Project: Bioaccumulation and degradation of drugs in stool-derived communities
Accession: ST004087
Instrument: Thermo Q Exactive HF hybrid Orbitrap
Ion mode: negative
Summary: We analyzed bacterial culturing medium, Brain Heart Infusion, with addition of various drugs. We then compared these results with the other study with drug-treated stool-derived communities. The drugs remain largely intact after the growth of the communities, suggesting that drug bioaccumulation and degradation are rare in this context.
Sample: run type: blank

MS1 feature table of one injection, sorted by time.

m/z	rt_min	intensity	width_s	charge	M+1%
113.0069	1.89	2.5e5	5	-	-
91.0028	1.90	3.5e6	3	-	-
94.9942	1.90	4.9e5	3	-	-
89.0236	1.90	4.7e5	4	-	-
161.0450	1.92	6.6e5	6	-	-
113.0068	1.92	2.5e5	4	-	-
91.0028	1.93	3.3e6	1	-	-
162.8385	1.93	1.2e6	67	-	-
112.9621	1.93	2.7e5	4	-	-
102.9479	1.94	4.0e5	3	-	-
146.9380	1.96	2.1e6	8	-	-
94.9941	1.96	3.9e5	2	-	-
258.9160	1.96	3.6e5	44	-	-
89.0236	1.98	4.8e5	7	-	-
113.0061	1.98	2.4e5	2	-	-
94.9941	1.98	3.9e5	2	-	-
102.9479	2.00	4.3e5	4	-	-
146.9380	2.01	2.1e6	1	-	-
162.8386	2.01	1.8e6	6	-	-
132.8671	2.01	3.9e5	9	-	-
91.0028	2.01	3.5e6	6	-	-
68.9948	2.02	1.3e6	1	-	-
112.9848	2.02	1.3e7	7	-	-
94.9942	2.02	3.7e5	3	-	-
146.9380	2.06	2.1e6	3	-	-
102.9479	2.06	4.1e5	2	-	-
94.9942	2.07	3.4e5	2	-	-
68.9948	2.07	1.2e6	6	-	-
113.0073	2.08	2.6e5	2	-	-
146.9380	2.08	2.1e6	3	-	-
112.9625	2.09	2.6e5	3	-	-
160.8415	2.10	2.1e6	12	-	-
91.0028	2.11	3.6e6	7	-	-
140.9853	2.11	2.7e5	2	-	-
94.9942	2.12	3.5e5	8	-	-
146.9379	2.13	2.3e6	1	-	-
140.9854	2.14	2.8e5	1	-	-
146.9380	2.15	2.0e6	1	-	-
89.0236	2.16	4.9e5	2	-	-
140.9854	2.16	3.0e5	8	-	-
112.9848	2.17	1.3e7	6	-	-
68.9948	2.17	1.3e6	3	-	-
61.9874	2.17	1.4e6	20	-	-
386.8416	2.18	6.4e5	29	1	13
162.8385	2.18	3.5e6	7	-	-
146.9380	2.18	2.1e6	2	-	-
240.9109	2.18	6.9e5	38	-	-
340.8359	2.18	2.9e5	31	-	-
113.0074	2.19	2.5e5	2	-	-
68.9948	2.20	1.3e6	6	-	-
158.8461	2.20	6.3e5	3	-	-
376.8127	2.20	2.7e5	11	-	-
91.0028	2.22	4.4e6	26	-	-
315.8336	2.22	5.9e5	4	-	-
92.9271	2.23	6.8e5	3	-	-
219.8452	2.23	6.1e5	3	-	-
253.8268	2.23	5.2e5	2	-	-
261.8133	2.23	4.1e5	2	-	-
299.8662	2.23	3.5e5	3	-	-
221.8422	2.23	3.4e5	3	-	-
261.8926	2.23	2.9e5	3	-	-
197.8076	2.24	2.0e7	2	1	3
195.8106	2.24	1.6e7	2	-	-
255.8223	2.24	8.0e6	2	-	-
257.8193	2.24	7.9e6	2	-	-
259.8163	2.24	2.7e6	2	-	-
201.8017	2.24	2.0e6	2	-	-
193.8152	2.24	1.0e6	2	-	-
256.8221	2.24	5.9e5	2	-	-
258.8191	2.24	5.6e5	2	1	12
94.9242	2.24	4.6e5	3	-	-
205.8394	2.24	4.3e5	2	-	-
207.8364	2.24	4.1e5	2	-	-
196.8110	2.24	4.1e5	2	-	-
297.8693	2.24	3.9e5	3	-	-
160.8415	2.24	4.2e7	4	-	-
162.8385	2.24	4.0e7	4	1	2
158.8461	2.24	2.7e6	3	-	-
161.8419	2.24	1.1e6	4	1	21
166.8326	2.25	1.4e6	4	-	-
89.0236	2.25	5.8e5	10	-	-
317.8304	2.25	4.3e5	4	-	-
265.8510	2.25	2.5e5	3	-	-
187.8606	2.26	6.6e6	3	1	3
170.8703	2.26	1.6e6	6	-	-
172.8673	2.26	1.1e6	6	-	-
238.8582	2.26	1.0e6	5	-	-
126.8802	2.26	1.0e6	7	-	-
191.8547	2.26	7.0e5	3	-	-
128.8773	2.26	6.6e5	6	-	-
141.8674	2.26	6.4e5	2	-	-
143.8644	2.26	4.1e5	2	-	-
185.8653	2.26	4.0e5	3	-	-
240.8553	2.26	6.9e5	3	-	-
136.9091	2.26	6.1e5	20	-	-
240.9109	2.27	6.1e5	8	-	-
214.8797	2.27	3.0e5	3	-	-
146.9379	2.28	2.3e6	4	-	-
208.1138	2.29	9.7e5	2	1	12
354.0446	2.29	9.7e5	2	1	16
344.0157	2.29	2.9e5	2	1	17
112.9848	2.30	1.2e7	5	-	-
68.9948	2.30	1.3e6	4	-	-
132.8671	2.33	5.2e5	18	-	-
162.8386	2.34	3.6e6	3	-	-
180.8992	2.34	1.1e6	11	-	-
336.8590	2.34	4.3e5	10	1	12
182.8962	2.34	3.6e5	20	-	-
162.8386	2.36	4.6e6	2	-	-
89.0236	2.36	5.5e5	4	-	-
376.8127	2.36	4.7e5	10	1	18
330.8072	2.36	2.9e5	9	-	-
146.9380	2.37	2.9e6	5	1	3
188.9327	2.37	3.0e5	17	-	-
486.7666	2.37	2.4e5	7	1	21
112.9848	2.38	1.3e7	8	-	-
132.8671	2.38	9.8e5	3	-	-
61.9874	2.38	2.1e6	10	-	-
68.9948	2.38	1.4e6	3	-	-
128.0346	2.38	4.1e5	42	-	-
136.8624	2.38	2.9e5	6	-	-
102.9479	2.39	5.6e5	13	-	-
146.9380	2.40	3.1e6	4	1	2
386.8416	2.40	1.6e6	10	-	-
116.9278	2.40	8.3e5	1	-	-
340.8359	2.40	7.3e5	8	1	29
134.8644	2.41	8.7e5	5	-	-
388.8418	2.41	2.7e5	8	1	12
68.9948	2.41	1.4e6	1	-	-
385.8739	2.41	3.0e5	12	-	-
339.8384	2.42	4.9e5	3	-	-
315.8335	2.43	7.0e5	4	1	10
117.9278	2.43	6.6e5	2	-	-
325.8624	2.43	5.1e5	6	1	14
289.8857	2.43	2.5e5	8	-	-
116.9277	2.44	7.7e6	2	-	-
144.9228	2.44	3.6e6	2	-	-
187.9414	2.44	2.6e6	6	1	2
232.9315	2.44	1.4e6	6	1	19
229.9372	2.44	7.3e5	6	1	9
255.8223	2.44	4.0e5	3	-	-
257.8193	2.44	3.8e5	4	-	-
233.9299	2.44	3.6e5	6	-	-
188.9411	2.44	2.8e5	4	-	-
231.9316	2.45	1.5e7	6	-	-
115.9199	2.45	6.0e6	2	-	-
302.0244	2.45	1.1e6	2	1	9
128.0345	2.45	5.0e5	5	-	-
113.9254	2.45	4.0e5	2	-	-
215.8766	2.46	3.5e5	5	-	-
171.9100	2.46	2.5e5	5	-	-
144.9228	2.47	6.7e6	2	1	1
99.9249	2.47	9.4e5	11	1	4
213.8796	2.47	9.2e5	5	-	-
177.9026	2.47	7.9e5	6	-	-
216.8536	2.47	7.2e5	5	-	-
132.9227	2.47	6.8e5	8	-	-
113.9254	2.47	5.9e5	6	-	-
136.8909	2.47	4.7e5	5	-	-
274.8911	2.47	4.0e5	6	1	11
294.8310	2.47	3.2e5	5	1	29
192.9110	2.47	2.9e5	5	-	-
196.9018	2.47	2.7e5	6	-	-
115.9199	2.48	1.1e7	3	1	10
116.9277	2.48	1.1e7	3	1	0
100.9328	2.48	1.0e7	8	-	-
194.9055	2.48	5.1e6	6	-	-
273.8913	2.48	1.9e6	6	-	-
134.8939	2.48	1.5e6	5	-	-
335.8913	2.48	1.2e6	8	-	-
195.9055	2.48	8.6e5	6	1	8
145.9229	2.48	7.7e5	8	1	9
223.9085	2.48	5.9e5	8	-	-
142.9283	2.48	3.6e5	8	-	-
372.8083	2.48	2.8e5	7	1	27
146.9379	2.48	1.6e6	3	-	-
114.9333	2.48	5.6e5	7	-	-
98.9383	2.48	5.2e5	8	-	-
239.9030	2.48	3.2e5	9	1	8
212.9106	2.48	2.4e5	5	-	-
112.9848	2.49	1.3e7	2	-	-
101.9329	2.49	1.1e6	3	1	7
146.9226	2.49	2.5e5	7	-	-
192.9284	2.50	4.0e5	7	-	-
235.9261	2.50	4.2e5	22	-	-
285.9088	2.50	3.4e5	9	-	-
98.9711	2.50	3.3e5	7	-	-
61.9874	2.51	1.3e6	6	-	-
96.9688	2.51	2.9e5	17	-	-
117.0185	2.52	3.9e5	19	-	-
270.0525	2.52	2.7e5	2	-	-
258.9160	2.53	6.7e5	12	1	6
118.9261	2.53	3.2e5	2	-	-
112.9848	2.53	1.9e7	3	-	-
68.9948	2.53	1.4e6	8	-	-
326.9036	2.53	7.2e5	6	1	7
172.9574	2.53	6.7e5	5	-	-
75.0079	2.53	3.8e5	16	-	-
128.9588	2.53	3.6e5	11	-	-
218.9633	2.53	2.7e5	5	-	-
118.9234	2.54	5.7e5	3	-	-
184.9155	2.54	3.8e5	6	-	-
115.9199	2.55	8.8e6	6	-	-
101.9329	2.55	9.2e5	6	-	-
128.0346	2.55	6.4e5	24	-	-
113.9881	2.55	4.0e5	47	-	-
248.9605	2.56	2.7e6	4	1	5
316.9481	2.56	2.2e6	4	1	6
180.9726	2.56	1.9e6	4	1	4
384.9357	2.56	1.3e6	3	1	7
452.9232	2.56	8.8e5	3	1	9
394.8909	2.56	8.6e5	4	1	10
520.9106	2.56	5.7e5	2	1	8
113.0075	2.56	3.8e5	5	-	-
588.8984	2.56	3.4e5	3	1	12
462.8787	2.56	2.6e5	4	-	-
89.0235	2.57	7.9e5	12	-	-
129.9750	2.58	5.2e5	5	-	-
173.9257	2.59	1.2e6	26	-	-
129.9356	2.59	4.7e5	27	-	-
117.9278	2.60	5.4e5	5	-	-
134.8939	2.60	8.2e5	11	-	-
212.9106	2.60	2.8e5	9	-	-
173.0087	2.62	3.6e5	2	-	-
113.0067	2.62	2.7e5	4	-	-
68.9948	2.63	1.1e6	1	-	-
61.9874	2.63	7.9e5	4	-	-
146.9379	2.64	9.3e5	7	-	-
116.9277	2.65	4.6e6	3	-	-
68.9948	2.65	1.3e6	2	-	-
91.0028	2.66	4.0e6	7	-	-
89.0236	2.66	7.3e5	5	-	-
112.9848	2.67	1.3e7	12	-	-
273.8913	2.67	3.7e5	7	-	-
285.0512	2.67	3.0e5	2	-	-
188.9411	2.67	2.8e5	3	1	16
231.9316	2.67	1.6e7	3	-	-
187.9414	2.67	3.0e6	3	1	2
236.9894	2.67	1.8e6	2	1	4
232.9312	2.67	1.6e6	3	1	22
61.9874	2.67	1.1e6	3	-	-
229.9372	2.67	8.4e5	3	1	8
117.9279	2.67	5.5e5	4	-	-
233.9298	2.67	4.4e5	3	1	6
173.9812	2.67	4.3e5	2	-	-
304.9771	2.67	3.6e5	3	-	-
277.9929	2.67	3.2e5	2	-	-
115.9199	2.68	2.8e6	2	-	-
121.0287	2.68	4.0e5	10	-	-
61.9874	2.69	9.0e5	2	-	-
116.9277	2.70	3.7e6	4	-	-
115.9199	2.71	2.6e6	4	-	-
144.9228	2.71	1.5e6	4	-	-
89.0236	2.71	6.4e5	3	-	-
170.9906	2.71	4.0e5	2	-	-
213.8796	2.71	2.7e5	12	-	-
117.9279	2.73	4.1e5	3	-	-
89.0236	2.77	5.8e5	2	-	-
150.0926	2.80	5.2e5	2	-	-
175.0411	2.80	1.4e6	3	1	4
61.9874	2.80	9.9e5	3	-	-
146.9653	2.80	7.7e5	17	-	-
243.0290	2.80	4.4e5	2	-	-
117.9279	2.80	4.0e5	5	-	-
246.9717	2.80	2.5e5	3	-	-
107.0533	2.81	9.9e6	2	1	3
237.0975	2.81	2.0e6	2	1	7
247.9822	2.81	1.0e6	2	-	-
192.0313	2.81	8.5e5	2	-	-
315.0407	2.81	6.6e5	2	-	-
189.9762	2.81	6.5e5	2	-	-
206.9787	2.81	6.4e5	3	-	-
233.9299	2.81	3.5e5	3	-	-
106.0470	2.81	3.3e5	2	-	-
268.0273	2.81	3.1e5	2	-	-
305.0852	2.81	2.8e5	2	-	-
269.0352	2.81	2.8e5	2	-	-
112.9848	2.82	1.2e7	3	-	-
68.9948	2.82	1.3e6	2	-	-
299.9193	2.82	1.0e6	13	1	12
191.0193	2.82	8.0e5	3	1	8
279.1083	2.82	5.2e5	2	-	-
149.0640	2.82	9.6e6	2	1	5
91.0028	2.82	3.9e6	11	-	-
138.9841	2.82	9.1e5	2	-	-
89.0236	2.82	6.4e5	7	1	5
148.0578	2.82	4.4e5	2	-	-
311.0458	2.82	4.1e5	2	-	-
321.1188	2.82	3.7e5	2	-	-
105.0740	2.82	2.9e5	2	-	-
289.9930	2.82	2.5e5	2	-	-
61.9875	2.83	9.4e5	2	-	-
248.9897	2.83	5.5e5	2	-	-
217.0520	2.83	5.3e5	2	-	-
239.0342	2.83	2.5e5	3	-	-
146.9380	2.86	9.5e5	4	-	-
96.9688	2.86	5.3e5	7	-	-
112.9631	2.87	2.5e5	2	-	-
326.9036	2.87	2.4e5	7	-	-
146.9380	2.89	9.4e5	2	-	-
96.9688	2.90	7.8e5	2	-	-
258.9161	2.90	4.0e5	8	-	-
164.9565	2.91	3.1e5	15	-	-
146.9380	2.91	1.0e6	2	1	3
96.9688	2.91	9.1e5	3	-	-
61.9875	2.92	9.4e5	2	-	-
91.0028	2.93	3.4e6	1	-	-
61.9874	2.94	1.0e6	3	-	-
180.1479	2.96	4.0e6	2	1	7
248.1359	2.96	7.5e5	2	1	8
179.1416	2.96	4.9e5	2	-	-
138.1258	2.96	3.3e5	2	-	-
248.9606	2.96	4.5e5	5	-	-
68.9948	2.97	1.3e6	9	-	-
89.0236	2.97	6.6e5	4	-	-
117.9279	2.97	3.0e5	14	-	-
75.0079	2.97	2.7e5	23	-	-
112.9848	2.98	1.2e7	8	-	-
116.9277	2.98	2.6e6	6	-	-
299.0790	2.98	7.1e5	2	1	9
153.1478	2.98	4.3e5	2	-	-
68.9949	2.99	1.2e6	3	-	-
91.0028	2.99	3.6e6	6	-	-
61.9874	2.99	1.2e6	4	-	-
197.9629	2.99	8.9e5	14	-	-
115.9199	3.00	1.2e6	4	-	-
100.9328	3.00	1.1e6	6	-	-
146.9653	3.00	8.7e5	13	-	-
192.9285	3.00	6.2e5	4	1	5
146.9228	3.00	4.9e5	4	-	-
89.0236	3.00	6.6e5	3	-	-
112.9623	3.00	2.5e5	2	-	-
260.9165	3.01	2.4e5	4	-	-
112.9848	3.03	1.1e7	4	-	-
61.9875	3.03	9.0e5	1	-	-
96.9688	3.05	9.0e5	6	-	-
146.9380	3.05	7.4e5	2	-	-
61.9874	3.05	8.6e5	2	-	-
89.0236	3.05	5.9e5	2	-	-
96.9688	3.06	9.4e5	2	-	-
96.9593	3.06	4.0e5	2	-	-
96.9593	3.08	2.0e6	2	-	-
196.8847	3.09	3.2e5	2	-	-
146.9380	3.09	1.2e6	3	-	-
96.9688	3.10	7.5e5	3	-	-
158.9780	3.11	5.1e5	8	1	12
132.8671	3.11	3.9e5	3	-	-
61.9874	3.12	9.5e5	5	-	-
196.8941	3.13	3.7e5	46	-	-
102.9479	3.14	5.1e5	3	-	-
96.9688	3.15	6.2e5	2	-	-
112.9848	3.15	9.3e6	5	-	-
89.0236	3.15	6.6e5	2	-	-
61.9875	3.16	9.3e5	2	-	-
190.9281	3.17	5.0e6	33	1	3
91.0028	3.17	3.7e6	5	-	-
336.8590	3.17	1.2e6	20	-	-
102.9479	3.17	5.6e5	3	-	-
146.9380	3.18	3.0e6	5	-	-
61.9874	3.18	8.8e5	6	-	-
386.8416	3.18	4.5e5	16	-	-
96.9688	3.20	6.3e5	2	-	-
112.9848	3.21	9.6e6	2	-	-
188.9327	3.21	3.3e5	27	-	-
89.0236	3.21	7.1e5	6	-	-
207.9184	3.21	6.7e5	22	-	-
197.8895	3.21	5.6e5	21	-	-
87.0079	3.21	2.4e5	9	-	-
146.9379	3.22	3.0e6	3	1	3
96.9688	3.22	5.9e5	2	-	-
239.9030	3.23	2.7e5	20	-	-
136.9091	3.23	2.6e5	15	-	-
258.9160	3.24	5.8e5	42	-	-
308.8642	3.24	2.8e5	22	1	9
285.9088	3.24	2.7e5	14	-	-
112.9848	3.25	9.0e6	2	-	-
91.0028	3.25	3.6e6	5	-	-
68.9948	3.25	1.2e6	3	1	1
235.9261	3.25	7.7e5	20	1	4
207.9308	3.25	3.9e5	19	-	-
174.9556	3.26	1.8e6	14	-	-
320.8865	3.26	5.8e5	12	-	-
102.9479	3.26	5.4e5	1	1	3
180.8992	3.26	5.3e5	22	-	-
96.9688	3.28	6.3e5	4	-	-
91.0028	3.30	3.6e6	4	-	-
61.9874	3.30	8.4e5	5	-	-
121.0287	3.30	4.2e5	26	-	-
75.0079	3.30	2.7e5	15	-	-
68.9948	3.30	1.3e6	3	-	-
224.9087	3.30	3.8e5	22	-	-
102.9479	3.31	5.1e5	8	-	-
89.0236	3.32	7.7e5	3	-	-
75.0079	3.33	2.7e5	15	-	-
112.9848	3.33	1.0e7	5	-	-
96.9688	3.33	6.7e5	3	-	-
132.8671	3.35	4.2e5	4	-	-
146.9380	3.36	2.5e6	3	-	-
61.9874	3.36	9.0e5	3	-	-
256.9553	3.36	2.6e5	12	-	-
